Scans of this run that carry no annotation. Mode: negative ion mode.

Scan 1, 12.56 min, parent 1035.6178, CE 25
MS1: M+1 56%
112.984 (999), 136.908 (27), 180.971 (98), 248.898 (42), 248.958 (67), 450.660 (28), 771.644 (32)

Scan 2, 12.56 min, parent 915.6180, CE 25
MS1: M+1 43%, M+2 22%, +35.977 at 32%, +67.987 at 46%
102.955 (185), 126.903 (301), 128.958 (194), 220.142 (71), 771.633 (999), 773.640 (236)

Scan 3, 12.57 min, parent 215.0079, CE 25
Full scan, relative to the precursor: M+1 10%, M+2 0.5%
214.959 (9), 215.008 (999), 215.070 (5)

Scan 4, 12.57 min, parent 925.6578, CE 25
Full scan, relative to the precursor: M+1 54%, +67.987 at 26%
77.019 (20), 112.984 (999), 117.876 (21), 470.501 (21), 797.648 (156)

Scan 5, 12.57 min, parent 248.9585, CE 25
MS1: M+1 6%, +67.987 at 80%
112.984 (999), 136.908 (23), 154.972 (27), 180.910 (115)

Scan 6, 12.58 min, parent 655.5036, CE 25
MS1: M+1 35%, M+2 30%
229.257 (999), 237.966 (512), 395.367 (567)

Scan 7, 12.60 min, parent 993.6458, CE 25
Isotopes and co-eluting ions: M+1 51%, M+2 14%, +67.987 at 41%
110.928 (24), 112.984 (999), 153.936 (23), 180.972 (80), 279.245 (21), 399.907 (20), 797.650 (185), 926.822 (23)

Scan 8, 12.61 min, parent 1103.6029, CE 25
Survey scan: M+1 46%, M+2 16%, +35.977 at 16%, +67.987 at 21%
88.901 (76), 112.984 (999), 144.888 (95), 165.210 (75), 180.971 (286), 248.958 (332)

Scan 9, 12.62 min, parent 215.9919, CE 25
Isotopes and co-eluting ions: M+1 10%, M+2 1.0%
144.007 (20), 215.992 (999)

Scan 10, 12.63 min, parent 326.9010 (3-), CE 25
78.612 (34), 88.243 (33), 98.259 (42), 102.947 (177), 112.984 (63), 120.965 (32), 139.795 (34), 146.937 (999), 190.926 (843), 202.178 (35), 258.916 (33), 283.241 (37), 301.545 (108), 418.435 (32), 499.768 (34), 630.520 (35), 909.096 (35), 970.037 (36)

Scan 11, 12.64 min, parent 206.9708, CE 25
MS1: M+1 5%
118.991 (146), 121.028 (25), 162.981 (999), 164.893 (81), 206.971 (435)

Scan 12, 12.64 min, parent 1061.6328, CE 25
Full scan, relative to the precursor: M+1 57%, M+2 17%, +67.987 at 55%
112.984 (999), 140.987 (35), 168.033 (31), 180.971 (90), 229.289 (58), 248.958 (117), 274.222 (34)

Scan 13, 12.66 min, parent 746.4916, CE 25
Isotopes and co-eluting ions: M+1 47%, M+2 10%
126.903 (999), 283.262 (244)

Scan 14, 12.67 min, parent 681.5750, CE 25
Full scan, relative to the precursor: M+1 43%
85.637 (443), 240.311 (445), 290.838 (472), 301.523 (999), 591.309 (482)

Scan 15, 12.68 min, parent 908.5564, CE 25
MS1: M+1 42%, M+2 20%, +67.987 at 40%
112.984 (88), 140.010 (22), 283.262 (318), 309.278 (999), 337.307 (26), 480.307 (84), 489.057 (29), 570.205 (26), 617.243 (26), 772.583 (742), 840.566 (102)

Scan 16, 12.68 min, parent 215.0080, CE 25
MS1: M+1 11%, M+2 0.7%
214.959 (8), 214.969 (6), 215.008 (999), 215.047 (6), 215.057 (7)

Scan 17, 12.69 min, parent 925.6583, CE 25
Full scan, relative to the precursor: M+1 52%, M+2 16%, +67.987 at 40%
112.984 (999), 309.278 (69), 310.284 (25), 409.219 (25), 773.585 (38), 797.647 (210)

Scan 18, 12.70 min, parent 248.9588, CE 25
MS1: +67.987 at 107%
112.984 (999), 136.908 (29), 180.911 (116)

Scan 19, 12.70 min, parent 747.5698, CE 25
126.903 (999), 283.262 (60), 284.265 (45), 747.572 (20)

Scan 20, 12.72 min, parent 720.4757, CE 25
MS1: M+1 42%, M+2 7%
126.903 (999)

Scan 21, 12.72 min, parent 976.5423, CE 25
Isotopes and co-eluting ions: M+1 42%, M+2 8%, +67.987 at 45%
97.094 (62), 110.926 (77), 112.983 (392), 283.262 (274), 309.278 (999), 480.304 (70), 623.185 (71), 772.581 (882), 840.569 (188)

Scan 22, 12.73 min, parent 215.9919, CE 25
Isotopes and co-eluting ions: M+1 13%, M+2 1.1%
144.007 (20), 215.991 (999)

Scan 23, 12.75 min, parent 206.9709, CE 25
118.991 (164), 121.028 (47), 162.981 (999), 164.893 (87), 206.971 (444)

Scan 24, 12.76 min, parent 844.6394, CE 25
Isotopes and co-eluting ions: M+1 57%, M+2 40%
97.956 (104), 168.038 (99), 427.311 (94), 529.576 (112), 646.611 (205), 808.656 (271), 844.637 (999)

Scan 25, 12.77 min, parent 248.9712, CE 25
112.984 (972), 136.908 (31), 180.911 (102), 248.971 (999)

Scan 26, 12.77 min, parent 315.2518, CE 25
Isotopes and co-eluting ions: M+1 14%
112.983 (45), 178.957 (16), 233.894 (14), 246.944 (23), 287.220 (35), 297.240 (19), 315.252 (999)

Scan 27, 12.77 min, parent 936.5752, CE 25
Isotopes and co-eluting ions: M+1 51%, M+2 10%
126.903 (999)

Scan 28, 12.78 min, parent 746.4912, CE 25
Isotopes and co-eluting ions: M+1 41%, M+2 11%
126.903 (999), 283.262 (35)

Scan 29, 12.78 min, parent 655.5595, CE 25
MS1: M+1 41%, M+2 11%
110.925 (973), 180.175 (797), 301.982 (999), 419.237 (893), 488.269 (968), 525.249 (801)

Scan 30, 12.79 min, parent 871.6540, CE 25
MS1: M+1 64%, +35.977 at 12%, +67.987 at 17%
76.951 (71), 96.958 (77), 104.950 (78), 162.126 (75), 168.041 (131), 271.781 (91), 396.226 (78), 420.838 (81), 540.035 (79), 722.761 (90), 768.543 (79), 775.274 (118), 811.665 (999)

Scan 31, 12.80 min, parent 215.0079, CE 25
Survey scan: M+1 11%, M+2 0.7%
214.959 (6), 215.008 (999), 215.047 (6), 215.056 (9)

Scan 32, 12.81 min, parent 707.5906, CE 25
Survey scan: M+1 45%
110.921 (43), 110.930 (31), 112.984 (999), 126.910 (36), 156.123 (34), 285.747 (39), 494.577 (40), 508.438 (35)

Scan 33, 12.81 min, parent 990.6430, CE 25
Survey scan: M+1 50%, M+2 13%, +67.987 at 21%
112.984 (999), 127.054 (21), 144.881 (22), 148.137 (23), 174.954 (95), 180.971 (87), 225.907 (23), 286.126 (25), 286.163 (23), 407.292 (23), 417.923 (28), 531.354 (25), 830.611 (33), 913.407 (24)

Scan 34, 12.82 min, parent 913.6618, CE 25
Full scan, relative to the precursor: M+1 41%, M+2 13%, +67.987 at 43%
102.955 (75), 112.984 (999), 126.903 (54), 785.648 (140)

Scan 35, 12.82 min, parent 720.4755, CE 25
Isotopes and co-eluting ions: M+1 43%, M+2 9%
126.903 (999)

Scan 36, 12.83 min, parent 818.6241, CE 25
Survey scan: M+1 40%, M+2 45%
89.022 (93), 130.988 (73), 131.021 (65), 137.116 (65), 153.878 (70), 229.256 (109), 229.279 (78), 620.597 (142), 698.964 (67), 772.474 (102), 782.643 (279), 818.626 (999)

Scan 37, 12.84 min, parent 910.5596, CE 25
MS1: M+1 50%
126.903 (999), 265.146 (34)

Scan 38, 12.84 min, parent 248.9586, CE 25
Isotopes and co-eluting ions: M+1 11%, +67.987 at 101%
112.984 (999), 180.911 (113)

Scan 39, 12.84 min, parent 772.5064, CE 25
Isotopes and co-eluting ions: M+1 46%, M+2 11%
126.903 (999)

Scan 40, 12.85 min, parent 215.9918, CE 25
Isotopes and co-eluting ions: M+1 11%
144.007 (21), 215.991 (999)

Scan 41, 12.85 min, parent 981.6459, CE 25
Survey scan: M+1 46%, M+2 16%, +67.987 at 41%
102.955 (20), 112.984 (999), 180.971 (94), 228.184 (50), 785.652 (164)

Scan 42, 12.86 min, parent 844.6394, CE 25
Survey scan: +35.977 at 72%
79.907 (276), 193.073 (270), 231.154 (306), 494.848 (258), 607.190 (348), 844.631 (999)

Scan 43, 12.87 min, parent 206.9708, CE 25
118.991 (153), 121.028 (50), 162.981 (999), 163.110 (20), 164.894 (70), 206.971 (420)

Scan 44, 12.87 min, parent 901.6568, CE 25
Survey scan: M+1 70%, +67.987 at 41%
112.984 (999), 117.017 (20), 168.021 (20), 478.123 (22), 773.655 (172)

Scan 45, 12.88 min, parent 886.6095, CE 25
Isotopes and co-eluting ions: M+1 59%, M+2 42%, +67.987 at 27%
96.958 (137), 102.955 (999), 110.928 (47), 265.147 (75), 275.900 (51), 283.968 (46), 286.721 (45), 473.807 (48), 486.314 (46), 638.657 (47), 826.627 (73)

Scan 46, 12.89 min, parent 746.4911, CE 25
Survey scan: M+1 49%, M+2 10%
126.903 (999)

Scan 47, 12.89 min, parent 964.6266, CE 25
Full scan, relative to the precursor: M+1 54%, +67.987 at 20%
112.984 (999), 174.954 (32), 180.971 (99), 804.610 (25)

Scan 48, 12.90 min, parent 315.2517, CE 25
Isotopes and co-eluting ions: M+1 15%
112.984 (32), 178.895 (15), 178.955 (24), 194.012 (18), 216.997 (15), 244.750 (15), 246.943 (22), 269.211 (20), 287.221 (23), 315.252 (999)

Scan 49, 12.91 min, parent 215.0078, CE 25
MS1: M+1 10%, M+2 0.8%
214.959 (8), 215.008 (999), 215.126 (5)

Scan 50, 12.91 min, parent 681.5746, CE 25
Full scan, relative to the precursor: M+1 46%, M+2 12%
82.195 (349), 211.346 (354), 226.531 (999), 301.528 (823), 301.564 (450), 636.588 (845)

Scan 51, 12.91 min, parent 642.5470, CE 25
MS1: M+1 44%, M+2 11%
126.028 (198), 153.866 (189), 282.276 (254), 308.295 (385), 444.406 (222), 596.539 (999)

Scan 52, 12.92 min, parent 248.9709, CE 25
112.984 (999), 136.908 (26), 180.911 (89), 180.971 (21), 248.971 (831)

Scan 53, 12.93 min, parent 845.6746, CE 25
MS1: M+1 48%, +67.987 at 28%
78.957 (21), 168.041 (107), 785.649 (999)

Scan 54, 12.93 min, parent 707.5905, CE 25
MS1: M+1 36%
87.007 (999), 98.265 (414), 125.203 (310), 126.214 (268), 183.658 (321), 194.682 (330), 301.557 (884), 494.265 (333), 618.361 (302)

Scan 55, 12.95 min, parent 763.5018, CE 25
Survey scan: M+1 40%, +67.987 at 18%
79.941 (243), 103.919 (453), 109.016 (203), 125.095 (312), 255.231 (349), 424.706 (259), 481.284 (338), 610.918 (232), 715.995 (250), 717.491 (378), 763.493 (999)

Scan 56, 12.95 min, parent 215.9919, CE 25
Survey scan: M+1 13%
144.007 (24), 215.992 (999)

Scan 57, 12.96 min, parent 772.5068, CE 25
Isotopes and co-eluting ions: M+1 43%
126.903 (999), 309.278 (32)

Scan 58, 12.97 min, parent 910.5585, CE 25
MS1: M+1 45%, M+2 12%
125.945 (34), 126.903 (999), 285.188 (28), 308.436 (32)

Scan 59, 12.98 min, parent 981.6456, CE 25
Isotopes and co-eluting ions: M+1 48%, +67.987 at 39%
112.984 (999), 180.971 (99), 785.650 (211)

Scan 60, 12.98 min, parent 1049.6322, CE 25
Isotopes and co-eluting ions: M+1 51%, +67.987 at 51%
112.984 (999), 180.971 (95), 248.959 (104), 785.647 (33)

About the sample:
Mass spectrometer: Thermo Q Exactive Plus Orbitrap
Method: negative mode, reversed phase C18
Run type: pooled QC
Sample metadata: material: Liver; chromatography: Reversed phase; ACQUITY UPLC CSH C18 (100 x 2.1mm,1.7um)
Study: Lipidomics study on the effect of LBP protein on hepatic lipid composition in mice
